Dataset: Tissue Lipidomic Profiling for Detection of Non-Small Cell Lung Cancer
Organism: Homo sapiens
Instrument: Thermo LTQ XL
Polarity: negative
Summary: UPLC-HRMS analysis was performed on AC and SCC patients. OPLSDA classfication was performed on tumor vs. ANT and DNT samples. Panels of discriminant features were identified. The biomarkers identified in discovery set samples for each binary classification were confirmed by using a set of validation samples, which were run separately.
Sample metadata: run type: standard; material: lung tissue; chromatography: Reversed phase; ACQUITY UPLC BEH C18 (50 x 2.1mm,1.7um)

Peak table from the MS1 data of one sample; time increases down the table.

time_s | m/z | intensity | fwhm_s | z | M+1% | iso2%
141 | 326.188 | 1.8e4 | 11 | - | - | -
142 | 143.035 | 4.8e4 | 8 | - | - | -
142 | 103.039 | 2.8e4 | 41 | - | - | -
142 | 187.051 | 2.6e4 | 8 | - | - | -
142 | 247.810 | 2.1e4 | 8 | - | - | -
142 | 202.062 | 1.8e4 | 9 | - | - | -
143 | 181.062 | 3.1e4 | 13 | - | - | -
143 | 537.108 | 2.2e4 | 19 | - | - | -
143 | 328.864 | 2.1e4 | 18 | - | - | -
143 | 223.045 | 1.9e4 | 27 | - | - | -
143 | 195.030 | 1.9e4 | 13 | - | - | -
143 | 341.050 | 1.6e4 | 8 | - | - | -
144 | 152.064 | 3.5e4 | 163 | - | - | -
144 | 218.982 | 3.0e4 | 157 | - | - | -
144 | 392.931 | 2.8e4 | 40 | - | - | -
144 | 191.057 | 2.4e4 | 43 | - | - | -
144 | 203.057 | 2.4e4 | 22 | - | - | -
144 | 210.042 | 2.2e4 | 22 | - | - | -
144 | 415.926 | 2.2e4 | 17 | - | - | -
145 | 361.057 | 3.1e4 | 12 | - | - | -
145 | 290.040 | 2.4e4 | 25 | - | - | -
145 | 405.907 | 1.8e4 | 6 | - | - | -
146 | 234.158 | 2.4e4 | 38 | - | - | -
146 | 298.004 | 2.0e4 | 22 | - | - | -
146 | 273.061 | 1.9e4 | 18 | - | - | -
146 | 226.073 | 1.6e4 | 13 | - | - | -
148 | 238.858 | 3.2e4 | 38 | - | - | -
148 | 307.067 | 2.4e4 | 8 | - | - | -
148 | 219.934 | 2.4e4 | 33 | - | - | -
148 | 291.034 | 2.3e4 | 18 | - | - | -
148 | 167.903 | 2.3e4 | 13 | - | - | -
148 | 681.079 | 2.1e4 | 7 | - | - | -
148 | 297.010 | 1.9e4 | 12 | - | - | -
148 | 338.788 | 1.8e4 | 9 | - | - | -
148 | 150.055 | 1.5e4 | 12 | - | - | -
149 | 217.988 | 2.3e4 | 8 | - | - | -
149 | 212.057 | 2.2e4 | 28 | - | - | -
149 | 355.086 | 2.2e4 | 18 | - | - | -
149 | 548.150 | 1.9e4 | 8 | - | - | -
149 | 201.847 | 1.8e4 | 7 | - | - | -
149 | 144.922 | 1.7e4 | 14 | - | - | -
149 | 217.073 | 1.3e4 | 19 | - | - | -
150 | 143.035 | 5.0e4 | 18 | - | - | -
150 | 308.041 | 2.9e4 | 91 | - | - | -
150 | 298.944 | 2.3e4 | 12 | - | - | -
150 | 135.970 | 2.2e4 | 20 | - | - | -
150 | 357.099 | 2.0e4 | 14 | - | - | -
150 | 232.062 | 1.8e4 | 19 | - | - | -
150 | 186.041 | 1.5e4 | 17 | - | - | -
151 | 251.023 | 3.4e4 | 66 | - | - | -
151 | 224.999 | 2.8e4 | 30 | - | - | -
151 | 201.078 | 2.6e4 | 13 | - | - | -
151 | 206.047 | 2.3e4 | 28 | - | - | -
151 | 261.987 | 2.2e4 | 30 | - | - | -
152 | 125.899 | 3.3e4 | 35 | - | - | -
152 | 239.949 | 2.3e4 | 24 | - | - | -
152 | 158.081 | 2.1e4 | 14 | - | - | -
152 | 125.023 | 1.8e4 | 21 | - | - | -
152 | 187.908 | 1.7e4 | 12 | - | - | -
154 | 230.956 | 4.0e4 | 40 | - | - | -
154 | 289.937 | 2.9e4 | 18 | - | - | -
154 | 264.935 | 2.7e4 | 65 | - | - | -
154 | 294.180 | 2.6e4 | 21 | - | - | -
154 | 190.888 | 2.5e4 | 14 | - | - | -
154 | 212.911 | 2.3e4 | 13 | - | - | -
154 | 205.051 | 2.3e4 | 12 | - | - | -
154 | 226.966 | 2.1e4 | 9 | - | - | -
154 | 145.086 | 2.0e4 | 26 | - | - | -
154 | 195.031 | 2.0e4 | 11 | - | - | -
155 | 170.072 | 2.7e4 | 61 | - | - | -
155 | 178.061 | 2.3e4 | 11 | - | - | -
155 | 117.055 | 2.2e4 | 26 | - | - | -
155 | 336.073 | 1.8e4 | 8 | - | - | -
156 | 112.988 | 5.3e4 | 41 | - | - | -
156 | 127.014 | 2.5e4 | 14 | - | - | -
156 | 135.044 | 2.3e4 | 33 | - | - | -
156 | 146.938 | 2.3e4 | 7 | - | - | -
156 | 124.014 | 2.2e4 | 11 | - | - | -
156 | 307.146 | 2.2e4 | 19 | - | - | -
156 | 1079.637 | 2.2e4 | 21 | - | - | -
156 | 539.053 | 2.1e4 | 7 | - | - | -
156 | 247.810 | 1.9e4 | 9 | - | - | -
156 | 340.204 | 1.9e4 | 12 | - | - | -
156 | 157.086 | 1.6e4 | 8 | - | - | -
156 | 368.890 | 1.6e4 | 14 | - | - | -
157 | 974.978 | 2.6e4 | 26 | - | - | -
157 | 186.113 | 2.1e4 | 15 | - | - | -
157 | 301.056 | 1.9e4 | 7 | - | - | -
157 | 206.072 | 1.8e4 | 18 | - | - | -
157 | 342.948 | 1.8e4 | 11 | - | - | -
158 | 112.981 | 5.4e4 | 5 | - | - | -
158 | 193.029 | 3.5e4 | 54 | - | - | -
158 | 220.062 | 2.6e4 | 35 | - | - | -
158 | 204.030 | 2.5e4 | 30 | - | - | -
158 | 213.041 | 2.3e4 | 76 | - | - | -
158 | 196.051 | 2.2e4 | 15 | - | - | -
158 | 345.062 | 2.2e4 | 8 | - | - | -
158 | 471.984 | 2.1e4 | 22 | - | - | -
158 | 219.051 | 1.8e4 | 21 | - | - | -
158 | 238.073 | 1.7e4 | 7 | - | - | -
159 | 224.057 | 2.6e4 | 33 | - | - | -
159 | 252.039 | 2.1e4 | 21 | - | - | -
159 | 331.067 | 2.1e4 | 26 | - | - | -
159 | 521.094 | 2.0e4 | 24 | - | - | -
159 | 185.035 | 2.0e4 | 20 | - | - | -
159 | 280.990 | 1.9e4 | 13 | - | - | -
159 | 306.920 | 1.6e4 | 6 | - | - | -
161 | 258.952 | 3.1e4 | 41 | - | - | -
161 | 182.954 | 3.0e4 | 35 | - | - | -
161 | 222.985 | 2.3e4 | 25 | - | - | -
161 | 724.910 | 1.7e4 | 8 | - | - | -
162 | 187.026 | 3.1e4 | 59 | - | - | -
162 | 210.078 | 2.4e4 | 57 | - | - | -
162 | 193.051 | 2.1e4 | 7 | - | - | -
162 | 215.057 | 1.7e4 | 7 | - | - | -
162 | 136.998 | 1.6e4 | 8 | - | - | -
162 | 729.537 | 1.6e4 | 11 | - | - | -
162 | 203.046 | 1.6e4 | 12 | - | - | -
162 | 252.023 | 1.5e4 | 11 | - | - | -
163 | 112.980 | 5.1e4 | 31 | - | - | -
163 | 182.921 | 2.6e4 | 18 | - | - | -
163 | 559.217 | 2.4e4 | 5 | - | - | -
163 | 273.061 | 2.3e4 | 9 | - | - | -
163 | 487.027 | 2.0e4 | 22 | - | - | -
164 | 139.050 | 2.1e4 | 15 | - | - | -
164 | 201.041 | 2.0e4 | 18 | - | - | -
164 | 297.244 | 1.6e4 | 11 | - | - | -
165 | 361.057 | 3.0e4 | 21 | - | - | -
165 | 245.984 | 2.4e4 | 41 | - | - | -
165 | 202.062 | 2.2e4 | 14 | - | - | -
165 | 178.948 | 2.2e4 | 8 | - | - | -
167 | 201.113 | 2.3e4 | 33 | - | - | -
167 | 266.040 | 2.3e4 | 44 | - | - | -
167 | 501.093 | 1.9e4 | 19 | - | - | -
168 | 341.050 | 3.0e4 | 26 | - | - | -
168 | 191.057 | 2.6e4 | 8 | - | - | -
168 | 182.988 | 2.4e4 | 53 | - | - | -
168 | 250.965 | 1.9e4 | 17 | - | - | -
168 | 355.086 | 1.8e4 | 11 | - | - | -
169 | 143.035 | 3.8e4 | 18 | - | - | -
169 | 159.893 | 2.5e4 | 44 | - | - | -
169 | 189.041 | 2.3e4 | 24 | - | - | -
169 | 186.113 | 2.1e4 | 7 | - | - | -
170 | 145.051 | 5.4e4 | 19 | - | - | -
170 | 470.025 | 2.1e4 | 20 | - | - | -
170 | 301.056 | 1.7e4 | 13 | - | - | -
171 | 915.599 | 2.8e4 | 6 | - | - | -
171 | 207.916 | 2.8e4 | 30 | - | - | -
171 | 295.082 | 2.4e4 | 26 | - | - | -
171 | 261.987 | 2.1e4 | 7 | - | - | -
171 | 221.030 | 1.9e4 | 11 | - | - | -
171 | 171.056 | 1.8e4 | 15 | - | - | -
172 | 216.997 | 2.6e4 | 17 | - | - | -
172 | 127.039 | 2.6e4 | 16 | - | - | -
172 | 377.911 | 2.4e4 | 19 | - | - | -
172 | 224.999 | 2.0e4 | 12 | - | - | -
172 | 531.174 | 1.8e4 | 6 | - | - | -
174 | 181.062 | 3.2e4 | 17 | - | - | -
174 | 271.957 | 2.9e4 | 38 | - | - | -
174 | 487.027 | 2.7e4 | 37 | - | - | -
174 | 257.955 | 2.7e4 | 35 | - | - | -
174 | 190.888 | 2.5e4 | 11 | - | - | -
174 | 183.004 | 1.9e4 | 9 | - | - | -
175 | 514.894 | 2.5e4 | 11 | - | - | -
175 | 215.057 | 2.5e4 | 11 | - | - | -
175 | 153.018 | 2.4e4 | 26 | - | - | -
175 | 201.077 | 2.3e4 | 14 | - | - | -
175 | 415.926 | 2.1e4 | 26 | - | - | -
175 | 615.135 | 2.1e4 | 21 | - | - | -
175 | 135.970 | 2.0e4 | 9 | - | - | -
175 | 288.937 | 1.7e4 | 7 | - | - | -
176 | 193.051 | 2.6e4 | 19 | - | - | -
176 | 190.928 | 2.5e4 | 15 | - | - | -
176 | 325.956 | 2.3e4 | 32 | - | - | -
176 | 223.046 | 2.3e4 | 15 | - | - | -
176 | 226.037 | 2.2e4 | 33 | - | - | -
176 | 262.979 | 2.1e4 | 15 | - | - | -
176 | 187.051 | 2.0e4 | 35 | - | - | -
176 | 169.086 | 1.8e4 | 12 | - | - | -
177 | 168.056 | 3.1e4 | 115 | - | - | -
177 | 221.082 | 2.4e4 | 30 | - | - | -
178 | 164.835 | 4.8e4 | 20 | - | - | -
178 | 146.938 | 2.8e4 | 9 | - | - | -
178 | 185.035 | 2.6e4 | 12 | - | - | -
178 | 189.858 | 2.3e4 | 12 | - | - | -
178 | 311.202 | 2.0e4 | 11 | - | - | -
178 | 130.991 | 2.0e4 | 24 | - | - | -
179 | 367.265 | 5.6e4 | 13 | - | - | -
179 | 302.820 | 3.4e4 | 83 | - | - | -
179 | 149.023 | 3.3e4 | 79 | - | - | -
179 | 216.007 | 3.1e4 | 89 | - | - | -
179 | 212.057 | 3.0e4 | 35 | - | - | -
179 | 423.328 | 2.9e4 | 8 | - | - | -
179 | 143.070 | 2.6e4 | 35 | - | - | -
179 | 407.169 | 2.5e4 | 11 | - | - | -
179 | 195.051 | 2.5e4 | 8 | - | - | -
179 | 285.967 | 2.5e4 | 8 | - | - | -
179 | 237.078 | 2.4e4 | 8 | - | - | -
179 | 674.915 | 2.3e4 | 8 | - | - | -
179 | 283.265 | 1.9e4 | 9 | - | - | -
179 | 248.029 | 1.7e4 | 13 | - | - | -
179 | 193.086 | 1.7e4 | 15 | - | - | -
181 | 724.911 | 5.1e4 | 12 | - | - | -
181 | 181.062 | 3.5e4 | 12 | - | - | -
181 | 197.808 | 3.0e4 | 13 | - | - | -
181 | 165.030 | 3.0e4 | 89 | - | - | -
181 | 221.047 | 2.5e4 | 18 | - | - | -
181 | 170.072 | 2.5e4 | 26 | - | - | -
181 | 290.040 | 2.2e4 | 12 | - | - | -
181 | 145.086 | 2.0e4 | 21 | - | - | -
182 | 366.941 | 5.2e4 | 17 | - | - | -
182 | 294.180 | 5.1e4 | 9 | - | - | -
182 | 317.051 | 4.9e4 | 13 | - | - | -
182 | 279.010 | 3.7e4 | 161 | - | - | -
182 | 255.072 | 2.5e4 | 7 | - | - | -
182 | 168.905 | 2.5e4 | 38 | - | - | -
182 | 167.903 | 2.2e4 | 15 | - | - | -
182 | 130.050 | 2.0e4 | 22 | - | - | -
182 | 340.204 | 2.0e4 | 17 | - | - | -
183 | 159.056 | 3.2e4 | 41 | - | - | -
183 | 534.923 | 3.1e4 | 15 | - | - | -
183 | 187.014 | 2.6e4 | 61 | - | - | -
183 | 363.010 | 2.6e4 | 56 | - | - | -
183 | 227.057 | 2.3e4 | 33 | - | - | -
183 | 243.180 | 1.9e4 | 12 | - | - | -
183 | 213.078 | 1.8e4 | 6 | - | - | -
184 | 143.035 | 4.4e4 | 9 | - | - | -
184 | 362.941 | 4.2e4 | 13 | - | - | -
184 | 558.925 | 3.4e4 | 13 | - | - | -
184 | 324.869 | 3.4e4 | 94 | - | - | -
184 | 225.062 | 2.6e4 | 31 | - | - | -
184 | 214.062 | 2.5e4 | 13 | - | - | -
184 | 190.062 | 2.2e4 | 40 | - | - | -
184 | 125.035 | 2.2e4 | 23 | - | - | -
184 | 537.108 | 2.1e4 | 8 | - | - | -
185 | 236.105 | 3.3e4 | 43 | - | - | -
185 | 219.052 | 2.4e4 | 40 | - | - | -
185 | 135.044 | 2.0e4 | 11 | - | - | -
185 | 142.050 | 1.7e4 | 17 | - | - | -
187 | 131.035 | 5.8e4 | 25 | - | - | -
187 | 392.931 | 3.1e4 | 14 | - | - | -
187 | 111.019 | 2.7e4 | 26 | - | - | -
187 | 124.003 | 2.6e4 | 26 | - | - | -
187 | 198.078 | 2.0e4 | 8 | - | - | -
187 | 166.050 | 2.0e4 | 24 | - | - | -
187 | 315.734 | 2.0e4 | 11 | - | - | -
187 | 223.045 | 2.0e4 | 15 | - | - | -
187 | 200.057 | 1.9e4 | 9 | - | - | -
187 | 298.004 | 1.6e4 | 13 | - | - | -
188 | 539.054 | 2.9e4 | 24 | - | - | -
188 | 198.067 | 2.6e4 | 45 | - | - | -
188 | 337.206 | 2.6e4 | 18 | - | - | -
188 | 153.018 | 2.6e4 | 43 | - | - | -
188 | 271.957 | 2.4e4 | 32 | - | - | -
188 | 117.020 | 2.2e4 | 10 | - | - | -
188 | 134.024 | 1.9e4 | 14 | - | - | -
189 | 253.093 | 2.2e4 | 34 | - | - | -
189 | 127.039 | 2.1e4 | 18 | - | - | -
189 | 120.044 | 1.7e4 | 19 | - | - | -
189 | 190.025 | 1.6e4 | 11 | - | - | -
190 | 147.027 | 3.5e4 | 25 | - | - | -
190 | 113.017 | 3.1e4 | 138 | - | - | -
190 | 455.067 | 2.7e4 | 52 | - | - | -
190 | 205.052 | 2.0e4 | 11 | - | - | -
190 | 220.062 | 1.9e4 | 13 | - | - | -
190 | 127.014 | 1.8e4 | 6 | - | - | -
190 | 182.921 | 1.7e4 | 10 | - | - | -
191 | 129.012 | 2.3e4 | 32 | - | - | -
191 | 206.047 | 2.1e4 | 26 | - | - | -
191 | 195.031 | 1.9e4 | 12 | - | - | -
191 | 232.915 | 1.8e4 | 21 | - | - | -
191 | 150.055 | 1.6e4 | 12 | - | - | -
193 | 515.058 | 2.0e4 | 10 | - | - | -
193 | 297.010 | 1.8e4 | 11 | - | - | -
193 | 121.943 | 1.7e4 | 14 | - | - | -
194 | 185.968 | 2.8e4 | 40 | - | - | -
194 | 201.077 | 2.5e4 | 32 | - | - | -
194 | 202.062 | 2.4e4 | 21 | - | - | -
194 | 191.057 | 2.3e4 | 15 | - | - | -
194 | 396.892 | 2.3e4 | 38 | - | - | -
194 | 189.041 | 2.0e4 | 17 | - | - | -
194 | 323.060 | 2.0e4 | 7 | - | - | -
195 | 143.035 | 4.4e4 | 17 | - | - | -
195 | 125.899 | 3.5e4 | 14 | - | - | -
195 | 116.927 | 3.4e4 | 111 | - | - | -
195 | 135.970 | 2.4e4 | 34 | - | - | -
195 | 179.035 | 2.3e4 | 15 | - | - | -
196 | 177.019 | 3.0e4 | 96 | - | - | -
196 | 266.765 | 2.5e4 | 12 | - | - | -
196 | 167.985 | 2.4e4 | 33 | - | - | -
196 | 239.057 | 1.9e4 | 11 | - | - | -
197 | 112.998 | 3.7e4 | 170 | - | - | -
197 | 134.046 | 2.9e4 | 149 | - | - | -
197 | 259.934 | 2.0e4 | 18 | - | - | -
197 | 195.050 | 1.9e4 | 8 | - | - | -
197 | 135.030 | 1.9e4 | 7 | - | - | -
197 | 210.078 | 1.9e4 | 12 | - | - | -
198 | 340.203 | 2.7e4 | 11 | - | - | -
198 | 225.078 | 2.6e4 | 28 | - | - | -
198 | 357.099 | 2.4e4 | 31 | - | - | -
198 | 232.062 | 2.2e4 | 8 | - | - | -
198 | 528.086 | 2.0e4 | 9 | - | - | -
198 | 201.113 | 2.0e4 | 9 | - | - | -
198 | 238.073 | 1.6e4 | 9 | - | - | -
200 | 667.063 | 4.1e4 | 28 | - | - | -
200 | 183.004 | 3.0e4 | 21 | - | - | -
200 | 341.049 | 2.7e4 | 13 | - | - | -
200 | 331.973 | 2.5e4 | 9 | - | - | -
200 | 295.082 | 2.5e4 | 25 | - | - | -
200 | 204.030 | 2.4e4 | 15 | - | - | -
200 | 537.108 | 2.2e4 | 27 | - | - | -
200 | 607.042 | 1.9e4 | 13 | - | - | -
200 | 194.035 | 1.7e4 | 19 | - | - | -
200 | 156.030 | 1.5e4 | 8 | - | - | -
201 | 455.068 | 3.5e4 | 13 | - | - | -
201 | 221.030 | 2.5e4 | 28 | - | - | -
201 | 201.041 | 2.4e4 | 15 | - | - | -
201 | 269.212 | 2.2e4 | 7 | - | - | -
201 | 130.991 | 2.1e4 | 8 | - | - | -
201 | 346.997 | 2.1e4 | 19 | - | - | -
201 | 164.895 | 2.0e4 | 24 | - | - | -
202 | 295.048 | 3.1e4 | 25 | - | - | -
202 | 166.014 | 3.0e4 | 28 | - | - | -
202 | 170.072 | 2.5e4 | 7 | - | - | -
202 | 677.510 | 2.4e4 | 5 | - | - | -
202 | 212.046 | 2.4e4 | 32 | - | - | -
202 | 514.893 | 2.3e4 | 9 | - | - | -
202 | 139.050 | 1.7e4 | 13 | - | - | -
203 | 609.523 | 5.4e4 | 5 | - | - | -
203 | 295.966 | 2.7e4 | 32 | - | - | -
203 | 387.011 | 2.3e4 | 14 | - | - | -
203 | 327.071 | 2.1e4 | 13 | - | - | -
204 | 226.966 | 2.5e4 | 28 | - | - | -
204 | 524.094 | 2.0e4 | 22 | - | - | -
206 | 143.035 | 5.0e4 | 24 | - | - | -
206 | 181.062 | 4.1e4 | 8 | - | - | -
206 | 138.859 | 2.3e4 | 24 | - | - | -
207 | 415.110 | 2.4e4 | 12 | - | - | -
207 | 323.060 | 2.4e4 | 33 | - | - | -
207 | 255.072 | 2.1e4 | 13 | - | - | -
207 | 203.057 | 2.0e4 | 12 | - | - | -
207 | 247.810 | 1.9e4 | 6 | - | - | -
208 | 264.935 | 3.6e4 | 215 | - | - | -
208 | 180.030 | 3.3e4 | 139 | - | - | -
208 | 729.536 | 2.3e4 | 22 | - | - | -
208 | 169.086 | 2.1e4 | 11 | - | - | -
208 | 255.929 | 2.0e4 | 12 | - | - | -
208 | 138.030 | 2.0e4 | 11 | - | - | -
208 | 222.878 | 2.0e4 | 15 | - | - | -
208 | 245.071 | 1.9e4 | 15 | - | - | -
208 | 285.968 | 1.7e4 | 8 | - | - | -
208 | 336.073 | 1.7e4 | 13 | - | - | -
209 | 112.988 | 5.6e4 | 50 | - | - | -
209 | 215.057 | 2.4e4 | 9 | - | - | -
209 | 198.041 | 2.1e4 | 14 | - | - | -
209 | 216.997 | 2.0e4 | 7 | - | - | -
210 | 471.066 | 4.1e4 | 44 | - | - | -
210 | 162.066 | 3.9e4 | 58 | - | - | -
210 | 173.035 | 3.3e4 | 126 | - | - | -
210 | 224.058 | 2.5e4 | 58 | - | - | -
210 | 291.034 | 2.4e4 | 22 | - | - | -
210 | 507.112 | 2.1e4 | 12 | - | - | -
210 | 146.938 | 2.0e4 | 12 | - | - | -
210 | 175.014 | 1.9e4 | 13 | - | - | -
210 | 204.940 | 1.7e4 | 13 | - | - | -
211 | 147.030 | 3.6e4 | 32 | - | - | -
211 | 111.019 | 3.0e4 | 44 | - | - | -
211 | 193.029 | 2.8e4 | 33 | - | - | -
211 | 307.146 | 2.5e4 | 19 | - | - | -
211 | 248.973 | 2.5e4 | 15 | - | - | -
211 | 415.926 | 2.4e4 | 6 | - | - | -
211 | 210.078 | 2.3e4 | 24 | - | - | -
211 | 241.093 | 2.2e4 | 22 | - | - | -
211 | 125.023 | 2.0e4 | 8 | - | - | -
211 | 189.041 | 2.0e4 | 11 | - | - | -
213 | 471.984 | 3.8e4 | 13 | - | - | -
213 | 447.071 | 3.4e4 | 28 | - | - | -
213 | 200.046 | 3.4e4 | 24 | - | - | -
213 | 124.003 | 3.1e4 | 24 | - | - | -
213 | 273.061 | 2.8e4 | 13 | - | - | -
213 | 117.054 | 2.7e4 | 27 | - | - | -
213 | 340.204 | 2.5e4 | 15 | - | - | -
213 | 148.014 | 2.1e4 | 11 | - | - | -
214 | 216.007 | 3.3e4 | 37 | - | - | -
214 | 121.003 | 3.2e4 | 37 | - | - | -
214 | 363.010 | 2.6e4 | 8 | - | - | -
214 | 124.998 | 2.5e4 | 8 | - | - | -
214 | 325.956 | 2.4e4 | 15 | - | - | -
214 | 222.042 | 2.0e4 | 9 | - | - | -
214 | 187.888 | 1.9e4 | 6 | - | - | -
214 | 181.138 | 1.8e4 | 21 | - | - | -
214 | 178.061 | 1.8e4 | 20 | - | - | -
215 | 103.039 | 2.9e4 | 76 | - | - | -
215 | 186.113 | 2.4e4 | 11 | - | - | -
215 | 170.072 | 2.2e4 | 11 | - | - | -
215 | 213.078 | 1.6e4 | 15 | - | - | -
215 | 127.014 | 1.6e4 | 9 | - | - | -
216 | 1080.643 | 2.7e4 | 6 | - | - | -
216 | 205.025 | 2.6e4 | 20 | - | - | -
216 | 190.025 | 2.5e4 | 7 | - | - | -
